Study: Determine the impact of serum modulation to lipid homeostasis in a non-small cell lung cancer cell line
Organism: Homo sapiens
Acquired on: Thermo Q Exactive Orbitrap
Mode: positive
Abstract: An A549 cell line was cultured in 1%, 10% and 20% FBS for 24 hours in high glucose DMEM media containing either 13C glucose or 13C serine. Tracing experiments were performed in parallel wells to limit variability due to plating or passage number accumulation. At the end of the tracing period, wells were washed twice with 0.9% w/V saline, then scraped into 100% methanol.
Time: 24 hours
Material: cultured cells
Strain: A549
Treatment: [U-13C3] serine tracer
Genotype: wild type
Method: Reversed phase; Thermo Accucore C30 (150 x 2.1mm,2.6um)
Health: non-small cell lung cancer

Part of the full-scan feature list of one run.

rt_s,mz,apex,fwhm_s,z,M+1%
1163,794.565,4.0e5,9,1,41
1163,742.535,1.2e5,5,-,-
1163,785.625,2.3e5,12,-,-
1163,712.339,1.7e5,102,-,-
1163,824.107,1.5e5,8,-,-
1163,359.028,1.2e5,17,-,-
1163,563.533,1.0e5,3,-,-
1164,631.565,3.5e5,6,1,35
1164,916.678,3.1e5,13,-,-
1164,848.629,1.7e5,19,-,-
1164,572.524,1.5e5,6,-,-
1164,788.846,1.1e5,5,-,-
1164,780.213,1.1e5,21,-,-
1164,804.588,7.0e5,7,1,66
1164,784.528,1.8e5,8,1,76
1164,484.348,1.4e5,53,-,-
1164,236.222,1.1e5,5,-,-
1164,908.235,1.1e5,6,-,-
1164,269.153,9.2e4,40,-,-
1164,391.284,8.3e4,17,-,-
1165,660.556,2.0e5,10,-,-
1165,880.664,1.5e5,5,-,-
1165,691.527,1.5e5,6,-,-
1165,1027.718,1.3e5,7,-,-
1165,778.232,1.0e5,28,-,-
1165,851.251,1.0e5,24,-,-
1165,812.603,7.1e5,10,-,-
1165,712.587,2.8e5,6,1,64
1166,790.532,5.0e5,7,1,58
1166,730.574,1.8e5,9,-,-
1166,893.777,1.4e5,6,-,-
1166,878.662,1.2e5,6,-,-
1166,690.543,1.1e5,3,-,-
1166,689.197,1.1e5,6,-,-
1166,542.390,1.0e5,7,-,-
1166,425.311,9.6e4,19,-,-
1167,822.601,5.8e5,9,1,64
1167,815.213,1.3e5,7,-,-
1167,357.066,1.1e5,7,-,-
1167,817.212,1.1e5,3,-,-
1167,924.269,1.0e5,3,1,78
1167,586.337,9.1e4,7,-,-
1167,371.326,1.6e5,63,-,-
1167,577.126,1.4e5,6,-,-
1167,1036.262,1.2e5,17,-,-
1167,808.664,1.2e5,5,-,-
1167,816.214,1.2e5,5,-,-
1167,292.133,1.0e5,32,-,-
1167,661.558,1.0e5,5,-,-
1167,290.159,8.9e4,243,-,-
1167,852.249,8.8e4,3,-,-
1168,860.271,2.2e5,6,1,67
1168,798.540,1.2e5,17,-,-
1168,847.617,1.2e5,9,-,-
1168,240.232,1.2e5,19,-,-
1168,786.533,9.8e4,6,-,-
1168,341.305,8.1e4,7,-,-
1168,776.558,4.3e5,10,-,-
1168,503.107,1.5e5,9,-,-
1168,684.577,1.5e5,41,-,-
1168,528.374,8.1e4,9,-,-
1169,574.540,1.7e5,6,-,-
1169,694.328,8.9e4,10,-,-
1169,756.553,8.1e4,8,-,-
1169,977.315,2.3e5,5,-,-
1169,960.289,1.2e5,3,-,-
1169,848.614,1.1e5,5,-,-
1169,1369.380,9.4e4,4,-,-
1170,837.683,2.0e5,10,1,56
1170,632.582,2.0e5,5,-,-
1170,641.510,1.4e5,8,-,-
1170,299.258,1.0e5,5,-,-
1170,1055.298,8.8e4,6,-,-
1170,287.200,8.7e4,33,-,-
1170,614.179,8.5e4,25,-,-
1171,572.524,3.3e5,6,1,41
1171,1188.372,2.7e5,6,1,107
1171,738.541,1.5e5,8,-,-
1171,537.489,1.4e5,9,-,-
1171,821.602,1.1e5,16,-,-
1171,360.362,8.6e4,38,-,-
1171,301.180,8.2e4,32,-,-
1172,577.480,1.5e5,5,-,-
1172,738.735,1.3e5,8,-,-
1172,839.690,1.2e5,10,-,-
1172,670.243,9.1e4,30,-,-
1172,615.450,8.9e4,5,-,-
1172,807.635,2.7e5,10,1,44
1172,1281.840,1.3e5,6,1,81
1172,818.567,1.0e5,5,-,-
1172,250.038,8.9e4,24,-,-
1172,224.063,8.3e4,20,-,-
1172,804.490,8.2e4,11,-,-
1173,642.546,1.1e5,6,-,-
1173,310.144,8.2e4,36,-,-
1173,1205.314,2.0e5,13,1,109
1173,563.504,1.6e5,6,-,-
1173,325.274,9.8e4,4,-,-
1173,588.317,8.9e4,25,-,-
1174,316.290,7.0e5,5,1,18
1174,631.603,6.0e5,5,1,39
1174,624.502,5.2e5,5,1,33
1174,602.566,2.5e5,5,-,-
1174,629.513,1.5e5,5,-,-
1174,1194.064,1.1e5,3,-,-
1174,757.595,1.1e5,5,-,-
1175,348.201,3.8e5,155,-,-
1175,690.624,1.1e5,5,-,-
1175,624.556,3.8e5,7,1,44
1175,1204.311,2.0e5,10,-,-
1175,607.521,1.0e5,5,-,-
1175,329.211,8.4e4,28,-,-
1176,814.678,5.4e5,5,-,-
1176,772.275,4.3e5,6,1,70
1176,685.436,1.0e5,25,-,-
1176,908.651,1.5e5,6,1,48
1176,300.061,8.5e4,29,-,-
1177,714.589,2.2e5,9,1,40
1177,719.544,1.3e5,13,-,-
1178,833.702,8.6e4,8,-,-
1178,892.243,1.3e5,6,1,87
1178,537.395,9.7e4,28,-,-
1179,227.022,8.6e4,30,-,-
1179,802.573,2.1e5,7,1,57
1181,761.654,3.8e5,11,1,48
1181,767.940,1.7e5,6,2,68
1181,500.468,1.2e5,7,-,-
1181,505.423,1.1e5,9,-,-
1181,483.441,1.0e5,8,-,-
1181,282.279,1.0e5,9,-,-
1181,821.652,2.4e5,11,-,-
1181,310.311,1.3e5,8,-,-
1181,757.586,9.9e4,5,-,-
1181,888.646,9.5e4,16,-,-
1181,329.157,9.0e4,21,-,-
1182,587.549,6.5e5,8,1,36
1182,644.562,6.4e5,8,1,45
1182,610.625,5.7e5,7,1,42
1182,830.684,3.2e5,9,1,85
1182,662.573,3.0e5,6,1,45
1182,734.739,1.2e5,9,-,-
1182,1145.348,9.0e4,5,1,85
1182,803.682,9.0e4,5,-,-
1183,649.517,3.6e5,8,1,45
1183,627.535,2.5e5,6,1,37
1183,1282.873,1.0e5,7,1,97
1183,393.298,9.3e4,19,-,-
1183,672.594,8.3e4,5,-,-
1183,1265.847,1.7e5,6,1,84
1183,667.528,1.2e5,9,-,-
1183,1287.830,9.9e4,6,1,73
1185,846.637,2.2e5,12,-,-
1185,804.591,1.8e5,6,1,46
1185,361.274,2.2e5,5,-,-
1185,623.501,1.9e5,6,-,-
1185,691.528,1.1e5,6,-,-
1185,687.576,1.1e5,6,-,-
1186,618.546,3.3e5,6,1,42
1186,552.516,1.2e5,5,-,-
1187,798.602,5.4e5,7,1,51
1187,480.514,3.8e5,6,-,-
1187,686.572,2.3e5,7,-,-
1187,847.642,1.2e5,14,-,-
1187,475.462,1.2e5,26,-,-
1187,850.630,1.0e5,13,-,-
1188,694.708,2.1e5,9,1,42
1188,783.610,1.0e5,6,-,-
1188,756.591,5.8e5,17,1,50
1188,506.530,5.4e5,5,1,36
1188,596.328,2.1e5,194,-,-
1188,778.572,1.0e5,18,-,-
1189,549.536,3.8e5,21,1,33
1189,1262.391,1.9e5,5,1,118
1189,481.517,1.3e5,6,-,-
1189,535.503,1.0e5,23,-,-
1189,359.028,9.8e4,15,-,-
1189,383.400,9.6e4,28,-,-
1189,922.770,9.3e4,8,-,-
1189,271.115,8.3e4,24,-,-
1190,825.684,2.3e5,11,-,-
1190,934.291,1.7e5,8,1,94
1190,726.542,1.6e5,5,-,-
1190,947.283,9.8e4,4,1,84
1191,773.652,5.5e5,12,1,45
1191,664.697,3.4e5,8,1,51
1191,589.555,3.2e5,6,-,-
1191,647.670,1.4e5,8,-,-
1191,826.678,5.1e5,6,1,53
1191,774.539,4.3e5,7,1,44
1191,322.185,8.8e4,240,-,-
1192,806.606,2.3e5,10,1,62
1192,775.632,1.3e5,5,-,-
1192,800.617,8.9e4,3,-,-
1192,794.604,5.2e5,18,1,44
1192,742.619,1.8e5,13,1,50
1192,590.560,1.5e5,7,-,-
1192,808.666,1.2e5,6,-,-
1192,209.081,1.1e5,38,-,-
1193,248.059,1.2e5,363,-,-
1193,527.504,1.2e5,8,-,-
1193,318.191,1.0e5,185,-,-
1193,676.533,4.4e5,5,1,44
1193,620.565,4.2e5,5,1,41
1193,332.321,3.7e5,5,-,-
1193,654.597,2.7e5,6,-,-
1193,1278.332,2.0e5,7,1,91
1193,1229.062,1.6e5,4,1,97
1193,419.316,9.3e4,43,-,-
1193,334.186,9.1e4,26,-,-
1193,549.487,9.0e4,3,-,-
1193,659.552,8.7e4,4,-,-
1194,368.321,3.9e5,5,1,24
1194,802.573,1.7e5,6,1,40
1194,646.598,1.4e5,5,-,-
1194,332.120,8.2e4,25,-,-
1195,1255.080,2.3e5,4,1,84
1195,688.587,1.8e5,13,-,-
1195,725.591,1.6e5,5,-,-
1195,1250.123,9.3e4,3,-,-
1195,1186.017,6.1e5,5,1,79
1195,595.530,3.2e5,6,1,45
1195,615.576,3.0e5,6,-,-
1195,1160.000,2.1e5,5,1,85
1195,569.513,1.7e5,6,-,-
1195,675.470,1.4e5,5,-,-
1195,285.242,1.2e5,8,-,-
1195,1155.046,1.1e5,3,-,-
1195,837.237,9.0e4,25,-,-
1196,1212.033,6.3e5,5,1,77
1196,666.603,4.9e5,6,1,50
1196,607.471,4.6e5,6,1,43
1196,1181.062,3.0e5,5,1,61
1196,1207.077,2.8e5,5,1,90
1196,1233.092,1.3e5,3,1,83
1196,720.635,1.2e5,5,-,-
1196,706.575,3.5e5,7,1,39
1196,1238.048,2.6e5,5,1,87
1196,782.650,2.3e5,8,1,72
1196,751.606,1.6e5,8,1,51
1196,685.498,8.4e4,4,-,-
1197,756.635,5.9e5,11,1,48
1197,822.638,5.8e5,10,1,50
1197,659.501,2.8e5,6,1,39
1197,698.593,2.2e5,12,-,-
1197,621.546,1.2e5,5,-,-
1197,746.649,9.7e4,5,-,-
1198,341.305,4.4e5,7,1,17
1198,667.527,3.1e5,5,1,48
1198,646.577,3.0e5,5,1,44
1198,629.551,2.1e5,9,1,45
1198,854.663,1.9e5,18,-,-
1198,575.501,8.1e4,10,-,-
1198,704.640,1.5e5,5,-,-
1199,311.258,2.5e5,6,-,-
1199,714.603,2.4e5,5,1,52
1199,651.531,1.4e5,6,-,-
1199,784.658,1.1e5,5,-,-
1199,530.515,9.6e4,6,-,-
1199,847.291,3.3e5,6,-,-
1199,733.594,3.2e5,7,1,50
1199,672.699,2.2e5,5,-,-
1199,916.677,2.0e5,11,1,48
1199,1244.145,1.9e5,4,1,91
1199,855.667,1.6e5,20,-,-
1199,966.261,1.0e5,5,1,97
1199,497.259,9.6e4,47,-,-
1200,626.635,4.9e5,6,-,-
1200,801.684,3.7e5,7,-,-
1200,803.692,2.4e5,9,1,55
1200,591.621,1.5e5,6,-,-
1200,608.624,2.2e5,5,-,-
1200,740.619,1.7e5,5,-,-
1201,846.292,4.1e5,5,-,-
1201,849.657,3.9e5,17,-,-
1201,848.290,2.2e5,6,1,58
1201,880.676,1.2e5,8,-,-
1201,917.680,1.0e5,9,-,-
1201,424.363,1.0e5,36,-,-
1201,271.312,8.1e4,4,-,-
1202,770.604,6.1e5,12,1,53
1202,839.679,4.3e5,8,-,-
1202,802.688,2.0e5,9,-,-
1202,826.176,1.4e5,5,-,-
1202,821.734,1.2e5,9,-,-
1202,758.607,9.4e4,10,-,-
1202,1219.363,9.2e4,5,-,-
1202,844.722,5.3e5,9,1,50
1202,834.669,3.7e5,6,-,-
1202,832.663,3.3e5,6,1,70
1202,851.638,3.0e5,14,-,-
1202,903.655,1.6e5,10,1,73
1202,792.672,1.6e5,5,1,64
1202,836.166,1.5e5,9,-,-
1202,825.174,1.3e5,5,-,-
1202,602.586,8.9e4,5,-,-
1202,645.274,8.2e4,37,-,-
1203,893.626,2.2e5,9,1,86
1203,837.171,2.1e5,6,-,-
1203,794.677,2.1e5,6,-,-
1203,620.597,1.8e5,8,1,55
1203,800.673,1.6e5,8,-,-
1203,808.625,8.6e4,8,-,-
1203,553.520,1.7e5,7,-,-
1203,570.545,1.1e5,14,-,-
1203,920.645,1.1e5,14,-,-
1204,572.307,8.6e4,40,-,-
1204,579.581,3.6e5,8,1,43
1204,680.612,1.0e5,3,-,-
1204,851.252,1.0e5,51,-,-
1205,664.590,4.7e5,8,1,41
1205,702.548,1.7e5,5,1,55
1205,709.650,1.7e5,6,1,43
1205,808.668,1.4e5,5,-,-
1205,712.609,1.4e5,36,-,-
1205,236.222,1.2e5,924,-,-
1205,332.320,1.1e5,5,-,-
1205,1340.408,1.1e5,7,-,-
1205,557.409,9.3e4,111,-,-
1205,594.581,9.0e4,8,-,-
1205,332.331,8.6e4,6,-,-
1206,1337.410,2.1e5,6,1,99
1206,846.728,9.2e4,7,-,-
1206,918.693,2.9e5,19,1,57
1206,576.534,2.6e5,6,1,41
1206,1336.410,1.4e5,6,-,-
1207,475.415,2.1e5,6,-,-
1207,694.327,9.1e4,19,-,-
1207,800.617,5.3e5,13,1,66
1207,628.602,3.4e5,6,1,44
1207,605.511,1.4e5,8,-,-
1207,563.534,1.3e5,43,-,-
1207,768.661,1.1e5,5,-,-
1207,565.519,1.1e5,3,-,-
1207,240.232,8.8e4,33,-,-
1208,668.595,3.0e5,5,1,41
1208,419.352,9.8e4,3,-,-
1208,553.459,9.3e4,6,-,-
1208,906.666,8.9e4,7,-,-
1208,972.247,8.5e4,26,-,-
1209,784.667,6.9e5,6,1,59
1209,864.645,4.2e5,12,1,59
1209,841.706,3.9e5,11,-,-
1209,600.556,3.4e5,6,1,38
1209,806.649,2.3e5,6,1,59
1209,796.583,1.7e5,11,1,43
1209,506.512,1.6e5,19,-,-
1209,890.661,1.3e5,17,-,-
1209,669.542,8.2e4,6,-,-
1209,775.605,5.7e5,12,1,74
1209,852.639,4.3e5,7,1,58
1209,1353.351,2.4e5,8,1,84
1209,766.655,1.1e5,6,-,-
1209,965.253,9.0e4,3,-,-
1209,822.596,8.7e4,9,-,-
1209,788.575,8.4e4,6,-,-
1210,850.633,3.6e5,8,-,-
1210,1008.308,2.0e5,6,1,100
1210,1352.350,1.5e5,8,-,-
1210,763.415,8.2e4,8,-,-
1210,672.592,1.1e5,3,-,-
1210,762.635,1.0e5,10,-,-
1210,861.680,8.9e4,4,-,-
1210,304.248,8.2e4,160,-,-
1211,782.607,6.5e5,7,1,52
1211,505.509,4.5e5,29,-,-
1211,786.637,1.4e5,32,-,-
1211,329.211,9.4e4,34,-,-
1211,359.028,8.3e4,29,-,-
1211,838.630,6.0e5,14,1,49
1211,484.472,1.7e5,11,-,-
1211,842.706,1.6e5,7,-,-
1211,467.446,1.4e5,10,-,-
1211,494.529,1.1e5,5,-,-
1211,804.587,1.0e5,6,-,-
1211,867.610,9.9e4,10,-,-
1212,818.683,1.7e5,7,-,-
1212,780.780,1.2e5,8,-,-
1212,891.667,9.4e4,15,-,-
1213,869.683,6.3e5,20,1,32
1213,819.685,2.0e5,8,1,46
1213,841.745,1.4e5,5,2,109
1213,794.643,9.3e4,13,-,-
1213,383.400,8.9e4,123,-,-
1213,446.120,8.3e4,5,-,-
1214,824.617,3.3e5,6,1,74
1214,620.598,1.9e5,6,1,64
1214,645.273,8.5e4,32,-,-
1215,602.588,9.6e4,6,-,-
1216,726.624,1.6e5,15,1,40
1216,669.543,1.2e5,7,-,-
1216,690.603,1.3e5,6,1,50
1216,632.532,1.1e5,7,-,-
1217,660.615,1.5e5,6,-,-
1217,770.653,1.4e5,6,1,62
1217,798.673,1.0e5,3,-,-
1217,615.450,8.4e4,30,-,-
1217,652.588,2.3e5,8,1,40
1217,1250.127,1.8e5,4,1,76
1217,849.634,1.0e5,34,-,-
1218,652.533,5.4e5,5,1,41
